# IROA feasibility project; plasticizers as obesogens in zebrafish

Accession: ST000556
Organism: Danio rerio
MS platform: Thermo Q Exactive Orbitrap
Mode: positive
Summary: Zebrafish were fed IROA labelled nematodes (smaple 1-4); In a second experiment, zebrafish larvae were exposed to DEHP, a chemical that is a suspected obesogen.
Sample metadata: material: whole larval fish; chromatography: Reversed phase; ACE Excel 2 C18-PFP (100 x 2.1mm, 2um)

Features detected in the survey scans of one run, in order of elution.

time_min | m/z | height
0.65 | 666.822 | 4.2e4
0.65 | 290.847 | 2.5e5
0.65 | 79.990 | 2.3e5
0.65 | 112.895 | 1.5e5
0.65 | 494.810 | 1.3e5
0.65 | 98.000 | 1.3e5
0.65 | 426.821 | 1.1e5
0.65 | 208.884 | 9.7e4
0.65 | 150.940 | 8.7e4
0.65 | 292.845 | 6.4e4
0.65 | 358.834 | 6.4e4
0.65 | 188.896 | 5.4e4
0.65 | 562.794 | 5.2e4
0.65 | 264.844 | 5.0e4
0.65 | 336.841 | 4.4e4
0.65 | 228.013 | 4.2e4
0.65 | 351.988 | 2.0e5
0.65 | 284.000 | 2.0e5
0.65 | 367.964 | 1.6e5
0.65 | 268.027 | 1.6e5
0.65 | 299.975 | 1.4e5
0.65 | 158.040 | 1.0e5
0.65 | 336.013 | 7.9e4
0.65 | 96.922 | 6.4e4
0.65 | 435.951 | 6.1e4
0.65 | 252.881 | 5.2e4
0.65 | 419.975 | 4.7e4
0.65 | 261.051 | 4.4e4
0.65 | 503.939 | 4.4e4
0.65 | 383.937 | 4.3e4
0.66 | 240.029 | 1.4e5
0.66 | 115.579 | 5.9e4
0.66 | 180.895 | 5.8e4
0.66 | 271.950 | 5.1e4
0.66 | 262.010 | 4.3e4
0.66 | 165.987 | 2.0e5
0.66 | 135.977 | 1.8e5
0.66 | 120.003 | 1.7e5
0.66 | 151.951 | 1.5e5
0.66 | 124.584 | 8.6e4
0.66 | 201.964 | 8.3e4
0.66 | 185.989 | 7.2e4
0.66 | 142.938 | 6.5e4
0.66 | 287.924 | 4.8e4
0.66 | 277.077 | 4.7e4
0.67 | 164.008 | 3.2e5
0.67 | 235.057 | 3.1e5
0.67 | 150.014 | 2.2e5
0.67 | 179.982 | 1.6e5
0.67 | 181.961 | 1.3e5
0.67 | 180.903 | 1.2e5
0.67 | 219.082 | 1.1e5
0.67 | 224.057 | 9.0e4
0.67 | 131.081 | 7.8e4
0.67 | 199.083 | 6.2e4
0.67 | 219.026 | 6.1e4
0.67 | 164.929 | 5.8e4
0.67 | 70.065 | 5.7e4
0.67 | 190.002 | 5.6e4
0.67 | 352.908 | 4.4e4
0.67 | 158.922 | 3.1e5
0.67 | 142.948 | 2.6e5
0.67 | 208.083 | 2.2e5
0.67 | 290.906 | 7.2e4
0.67 | 129.014 | 6.7e4
0.67 | 150.535 | 5.1e4
0.67 | 162.044 | 4.2e4
0.67 | 143.051 | 4.2e4
0.67 | 223.074 | 3.3e5
0.67 | 129.576 | 2.5e5
0.67 | 154.058 | 2.4e5
0.67 | 283.018 | 2.2e5
0.67 | 163.063 | 1.8e5
0.67 | 323.074 | 1.7e5
0.67 | 271.059 | 1.2e5
0.67 | 171.017 | 1.1e5
0.67 | 298.992 | 1.0e5
0.67 | 138.582 | 8.3e4
0.67 | 133.544 | 6.3e4
0.67 | 95.060 | 5.7e4
0.67 | 151.052 | 5.5e4
0.67 | 287.032 | 4.9e4
0.67 | 412.874 | 4.4e4
0.68 | 70.012 | 3.6e5
0.68 | 86.065 | 1.5e5
0.68 | 82.052 | 1.4e5
0.68 | 145.487 | 9.3e4
0.68 | 206.082 | 7.1e4
0.68 | 186.101 | 6.4e4
0.68 | 179.514 | 6.1e4
0.68 | 175.471 | 5.5e4
0.68 | 334.897 | 5.5e4
0.68 | 136.940 | 4.5e4
0.68 | 136.931 | 3.2e5
0.68 | 155.043 | 3.0e5
0.68 | 257.124 | 3.0e5
0.68 | 169.097 | 2.8e5
0.68 | 193.929 | 2.5e5
0.68 | 70.065 | 2.4e5
0.68 | 171.025 | 2.4e5
0.68 | 284.135 | 2.3e5
0.68 | 227.113 | 1.9e5
0.68 | 262.139 | 1.4e5
0.68 | 207.005 | 1.4e5
0.68 | 234.956 | 1.3e5
0.68 | 130.097 | 1.3e5
0.68 | 182.533 | 1.2e5
0.68 | 273.047 | 1.2e5
0.68 | 151.087 | 1.1e5
0.68 | 218.983 | 1.1e5
0.68 | 197.988 | 1.1e5
0.68 | 158.092 | 1.1e5
0.68 | 203.129 | 1.0e5
0.68 | 113.053 | 9.7e4
0.68 | 107.047 | 9.3e4
0.68 | 269.976 | 9.3e4
0.68 | 323.031 | 9.0e4
0.68 | 314.904 | 8.7e4
0.68 | 336.069 | 8.2e4
0.68 | 112.087 | 7.8e4
0.68 | 271.102 | 7.8e4
0.68 | 372.883 | 7.7e4
0.68 | 239.936 | 6.9e4
0.68 | 85.059 | 6.5e4
0.68 | 205.454 | 5.9e4
0.68 | 430.859 | 5.5e4
0.68 | 145.097 | 5.4e4
0.68 | 407.918 | 5.2e4
0.68 | 295.077 | 4.8e4
0.68 | 213.978 | 4.8e4
0.68 | 162.019 | 4.7e4
0.68 | 180.030 | 4.5e4
0.68 | 154.941 | 3.3e5
0.68 | 294.905 | 2.7e5
0.68 | 87.055 | 2.5e5
0.68 | 275.933 | 1.8e5
0.68 | 163.977 | 1.7e5
0.68 | 128.006 | 1.6e5
0.68 | 201.054 | 1.5e5
0.68 | 236.927 | 1.3e5
0.68 | 172.952 | 1.3e5
0.68 | 366.079 | 1.2e5
0.68 | 187.118 | 1.1e5
0.68 | 149.487 | 1.1e5
0.68 | 284.078 | 9.7e4
0.68 | 291.907 | 9.4e4
0.68 | 234.907 | 8.7e4
0.68 | 211.940 | 8.3e4
0.68 | 131.064 | 7.7e4
0.68 | 182.936 | 6.8e4
0.68 | 136.482 | 6.6e4
0.68 | 241.974 | 6.4e4
0.68 | 107.493 | 6.3e4
0.68 | 279.047 | 6.2e4
0.68 | 421.009 | 5.8e4
0.68 | 295.904 | 5.4e4
0.68 | 392.882 | 5.1e4
0.68 | 339.950 | 4.9e4
0.68 | 270.928 | 4.5e4
0.68 | 393.089 | 4.1e4
0.69 | 121.012 | 2.9e5
0.69 | 109.029 | 2.0e5
0.69 | 252.918 | 2.0e5
0.69 | 170.011 | 1.8e5
0.69 | 332.884 | 9.7e4
0.69 | 200.947 | 8.0e4
0.69 | 278.063 | 6.4e4
0.69 | 147.476 | 5.9e4
0.69 | 128.998 | 4.5e4
0.69 | 116.011 | 2.8e5
0.69 | 231.065 | 2.5e5
0.69 | 100.989 | 1.8e5
0.69 | 223.998 | 1.2e5
0.69 | 132.520 | 1.0e5
0.69 | 113.107 | 9.8e4
0.69 | 176.962 | 8.9e4
0.69 | 116.995 | 6.0e4
0.69 | 140.482 | 6.0e4
0.69 | 359.921 | 4.5e4
0.69 | 109.504 | 4.4e4
0.69 | 224.112 | 4.4e4
0.69 | 261.946 | 4.3e4
0.69 | 140.506 | 4.3e4
0.69 | 243.026 | 2.0e5
0.69 | 223.963 | 1.4e5
0.69 | 145.061 | 1.4e5
0.69 | 140.010 | 1.4e5
0.69 | 259.058 | 1.3e5
0.69 | 329.942 | 1.1e5
0.69 | 251.035 | 1.1e5
0.69 | 229.906 | 6.5e4
0.69 | 108.011 | 6.3e4
0.69 | 143.048 | 5.0e4
0.69 | 111.055 | 4.8e4
0.69 | 158.021 | 4.6e4
0.70 | 216.062 | 2.4e5
0.70 | 74.023 | 2.4e5
0.70 | 220.093 | 1.9e5
0.70 | 119.081 | 1.4e5
0.70 | 129.066 | 8.1e4
